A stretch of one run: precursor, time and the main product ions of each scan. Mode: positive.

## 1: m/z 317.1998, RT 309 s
- INTENSE, >50%: 162.950 180.962
- MODERATE, 15-50%: 84.926 198.974
- FAINT, <15%: 102.939 163.952 240.969

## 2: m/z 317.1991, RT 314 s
- INTENSE, >50%: 162.950 180.962
- MODERATE, 15-50%: 84.925 198.975
- FAINT, <15%: 102.938 133.075 134.952 152.967 159.056 240.971

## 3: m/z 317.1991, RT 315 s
- INTENSE, >50%: 162.950 180.962
- MODERATE, 15-50%: 84.925 198.974
- FAINT, <15%: 102.939 152.965 159.056 240.970

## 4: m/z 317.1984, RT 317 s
- INTENSE, >50%: 162.950 180.962
- MODERATE, 15-50%: 84.926 198.974
- FAINT, <15%: 102.938 134.951 240.973

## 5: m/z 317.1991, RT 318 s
- INTENSE, >50%: 162.950 180.962
- MODERATE, 15-50%: 84.926 198.975
- FAINT, <15%: 134.951 159.058 240.971

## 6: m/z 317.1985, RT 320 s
- INTENSE, >50%: 162.950 180.962
- MODERATE, 15-50%: 84.925 198.975
- FAINT, <15%: 102.938 105.038 145.077 163.954 240.971

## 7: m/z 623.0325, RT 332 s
- INTENSE, >50%: 540.004 623.031
- MODERATE, 15-50%: 393.963 455.983 475.990 477.986 558.015
- FAINT, <15%: 287.934 289.931 290.915 331.943 333.939 351.951 353.947 413.971 415.965 457.979 478.983 541.007

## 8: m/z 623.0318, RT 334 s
- INTENSE, >50%: 540.004 623.032
- MODERATE, 15-50%: 393.963 455.982 475.990 477.985 558.014
- FAINT, <15%: 289.929 291.925 329.948 331.943 351.950 353.944 395.959 413.971 415.965 457.981 478.986 541.005

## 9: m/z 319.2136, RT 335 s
- INTENSE, >50%: 162.950 180.962
- MODERATE, 15-50%: 84.926 198.974
- FAINT, <15%: 102.939 133.074 134.952 152.965 163.953 164.946 181.967 240.971 258.983

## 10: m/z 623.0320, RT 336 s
- INTENSE, >50%: 540.004 623.032
- MODERATE, 15-50%: 393.963 455.983 475.989 477.984 558.016
- FAINT, <15%: 289.930 331.944 351.949 353.946 413.970 415.968 457.978 541.006

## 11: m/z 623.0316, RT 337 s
- INTENSE, >50%: 540.004 623.032
- MODERATE, 15-50%: 393.963 475.990 477.986 558.016
- FAINT, <15%: 269.923 289.929 290.913 331.943 351.952 353.947 373.955 413.969 415.964 455.983 457.979 478.983 541.008

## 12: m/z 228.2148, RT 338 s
- INTENSE, >50%: 228.214
- MODERATE, 15-50%: 74.895
- FAINT, <15%: 116.076 134.952 152.922 156.993 170.932 172.973 188.944

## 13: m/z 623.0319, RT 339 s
- INTENSE, >50%: 540.004 623.032
- MODERATE, 15-50%: 393.964 455.982 475.988 477.986 558.016
- FAINT, <15%: 125.964 269.921 289.931 331.943 333.939 351.950 353.945 373.958 395.960 413.971 415.966 457.978 541.007

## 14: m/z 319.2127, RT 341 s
- INTENSE, >50%: 162.950 180.962
- MODERATE, 15-50%: 84.926 198.973
- FAINT, <15%: 102.937 163.953 164.945 182.960 240.971

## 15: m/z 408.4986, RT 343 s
- INTENSE, >50%: 105.039
- MODERATE, 15-50%: 136.947 154.961 198.039 264.255 302.109
- FAINT, <15%: 72.004 81.037 106.042 133.071 135.091 145.076 150.995 168.042 171.095 172.970 186.052 188.896 211.952 225.058 257.081 303.112 328.170 333.203 378.290 390.291 391.292 392.271 406.179

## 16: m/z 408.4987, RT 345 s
- INTENSE, >50%: 378.293 390.291
- MODERATE, 15-50%: 264.251 391.295
- FAINT, <15%: 108.997 119.055 136.946 154.960 156.041 168.043 170.056 182.060 262.234 265.257 318.270 330.269 360.284 379.295 392.300

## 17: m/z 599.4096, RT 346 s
- INTENSE, >50%: 109.071
- MODERATE, 15-50%: 121.072 133.074 145.075 147.055 149.069 157.076 159.055 169.078 171.094 173.073 173.109 185.078 197.114 199.128 233.137
- FAINT, <15%: 79.019 81.035 110.074 119.057 135.053 143.058 159.092 167.087 181.084 183.095 195.096 207.094 208.102 209.111 212.143 235.132 270.177 347.225 429.270 581.393

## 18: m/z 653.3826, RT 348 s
- INTENSE, >50%: 653.381
- MODERATE, 15-50%: 499.274 595.339 596.342
- FAINT, <15%: 78.986 96.997 140.042 185.043 199.088 311.150 312.148 324.155 339.186 344.164 349.168 397.211 398.215 407.213 411.221 429.229 441.236 442.237 500.282 501.277 503.273 561.316 577.322 593.278 597.349 635.382 650.443 651.369

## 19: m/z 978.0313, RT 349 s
- INTENSE, >50%: 157.025 185.023 249.081
- MODERATE, 15-50%: 96.996 250.084
- FAINT, <15%: 101.027 116.988 131.005 139.009 183.116 186.026 199.041 223.151 249.167 250.170 257.174 291.144 299.209 359.248 365.233 373.265 391.268 561.359 629.400 631.407 647.422 681.459 698.464 796.242 860.484 922.988 930.943 959.946 975.490 975.604 976.308

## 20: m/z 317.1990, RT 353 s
- INTENSE, >50%: 162.950 180.962
- MODERATE, 15-50%: 84.926 198.975
- FAINT, <15%: 102.940 105.038 133.076 134.951 173.111 240.972 242.232

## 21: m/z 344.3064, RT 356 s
- INTENSE, >50%: 106.055 283.249
- MODERATE, 15-50%: 88.043 326.294
- FAINT, <15%: 70.029 95.052 188.895 214.893 224.923 242.930 284.254 327.297 342.259

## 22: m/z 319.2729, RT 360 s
- INTENSE, >50%: 162.950 180.962
- MODERATE, 15-50%: 84.925 198.974
- FAINT, <15%: 93.038 102.939 133.073 134.951 145.073 163.955 164.946 240.971

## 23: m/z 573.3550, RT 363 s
- INTENSE, >50%: 573.355
- FAINT, <15%: 136.949 347.155 370.049 459.204

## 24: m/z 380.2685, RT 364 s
- INTENSE, >50%: 380.269
- FAINT, <15%: 119.057 157.072 300.280 339.186

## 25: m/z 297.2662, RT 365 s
- INTENSE, >50%: 297.266
- MODERATE, 15-50%: 95.053 109.070 279.259 282.265 283.249
- FAINT, <15%: 67.017 71.050 79.019 81.035 83.015 83.050 84.924 85.068 90.941 93.038 97.034 97.068 101.030 102.032 107.054 123.086 134.951 137.106 143.059 151.121 157.075 162.949 180.962 183.098 197.119 213.019 236.965 280.261

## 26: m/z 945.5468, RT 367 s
- INTENSE, >50%: 157.025 185.024 249.080
- MODERATE, 15-50%: 96.996 199.039 250.086
- FAINT, <15%: 98.000 129.026 129.061 131.007 135.089 139.087 161.059 169.025 173.105 179.122 181.101 183.116 185.077 186.030 187.092 207.084 211.127 223.150 249.171 297.227 322.258 337.254 360.264 381.232 507.244 544.332 665.405 688.949 714.491 893.539

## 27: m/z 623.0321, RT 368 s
- INTENSE, >50%: 540.004 623.031
- MODERATE, 15-50%: 393.961 455.982 475.989 477.985 558.015
- FAINT, <15%: 269.923 289.930 331.943 351.950 373.958 413.971 415.965 457.977 478.984 541.008

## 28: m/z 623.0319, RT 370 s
- INTENSE, >50%: 540.004 623.031
- MODERATE, 15-50%: 393.963 455.982 475.991 477.985 558.015
- FAINT, <15%: 269.922 289.931 291.924 331.944 351.951 353.947 413.970 415.966 457.976 478.984 541.006 621.392

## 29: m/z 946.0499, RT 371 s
- INTENSE, >50%: 157.025 185.023 249.081
- MODERATE, 15-50%: 96.996 199.040
- FAINT, <15%: 97.999 116.989 129.027 131.006 139.012 147.093 158.028 161.059 181.101 223.153 249.172 250.086 263.188 311.245 345.221 365.182 366.188 367.182 373.219 383.197 384.201 391.280 563.368 615.486 617.499 653.464 654.398 654.470 655.461 656.451 944.544

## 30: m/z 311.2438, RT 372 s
- INTENSE, >50%: 130.975 311.244
- MODERATE, 15-50%: 112.962 148.987 167.000 182.102 191.108 271.180 272.184 287.174 289.192 290.196
- FAINT, <15%: 71.049 83.982 98.941 99.948 116.958 118.971 131.976 134.968 136.948 143.947 150.998 152.979 164.090 173.095 174.100 192.110 253.167 254.171 269.166 270.169 288.182 291.198 307.203 308.206

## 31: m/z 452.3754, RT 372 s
- INTENSE, >50%: 308.235
- MODERATE, 15-50%: 191.109 308.737 345.222
- FAINT, <15%: 173.097 182.103 210.119 309.237 327.209 373.218

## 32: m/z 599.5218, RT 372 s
- INTENSE, >50%: 308.235 311.244
- MODERATE, 15-50%: 308.737 312.247
- FAINT, <15%: 191.109 309.238

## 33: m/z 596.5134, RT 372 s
- INTENSE, >50%: 308.235 311.244
- MODERATE, 15-50%: 308.737
- FAINT, <15%: 309.238 312.247

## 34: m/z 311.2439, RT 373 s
- INTENSE, >50%: 130.974 311.241
- MODERATE, 15-50%: 98.942 116.956 148.988 152.919 154.963 166.998 170.931 182.103 188.945 191.106 253.166 271.179 272.188 289.190 290.195
- FAINT, <15%: 74.894 83.982 92.988 112.961 131.976 134.968 136.946 149.990 154.915 172.927 173.095 183.099 251.156 254.174 269.160 287.174 288.182 307.208 308.740

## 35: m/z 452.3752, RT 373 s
- INTENSE, >50%: 308.235
- MODERATE, 15-50%: 191.109 308.737 327.209 345.222 373.218
- FAINT, <15%: 173.096 182.103 210.118 271.181 289.191 309.239 328.213 346.226 374.221 391.228

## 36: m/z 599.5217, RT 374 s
- INTENSE, >50%: 311.244
- MODERATE, 15-50%: 308.235 312.247
- FAINT, <15%: 182.103 191.109 308.736 309.239 345.222

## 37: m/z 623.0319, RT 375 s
- INTENSE, >50%: 540.004 623.032
- MODERATE, 15-50%: 393.964 455.981 475.990 477.985 558.015
- FAINT, <15%: 269.923 289.930 290.917 291.925 331.943 333.941 351.949 353.946 395.958 413.969 415.967 457.981 478.983 541.007

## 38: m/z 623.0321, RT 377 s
- INTENSE, >50%: 540.004 623.031
- MODERATE, 15-50%: 475.989 477.986 558.015
- FAINT, <15%: 289.931 331.944 351.951 353.947 393.964 395.960 413.969 415.966 455.982 457.981 541.009

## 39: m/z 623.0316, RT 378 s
- INTENSE, >50%: 540.004 623.032
- MODERATE, 15-50%: 393.963 475.990 477.986 558.016
- FAINT, <15%: 289.930 331.943 351.951 413.970 415.965 455.983 457.977 541.006

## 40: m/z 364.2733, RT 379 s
- INTENSE, >50%: 364.274
- MODERATE, 15-50%: 322.224
- FAINT, <15%: 116.946 145.077 161.108 178.964 285.167 303.172 304.175 317.165 319.145 323.229 335.185 336.209 347.251 348.241

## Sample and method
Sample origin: Cyanobacteria
Acquired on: maXis
Method: C18 reversed phase, ESI, maXis Q-TOF
Study: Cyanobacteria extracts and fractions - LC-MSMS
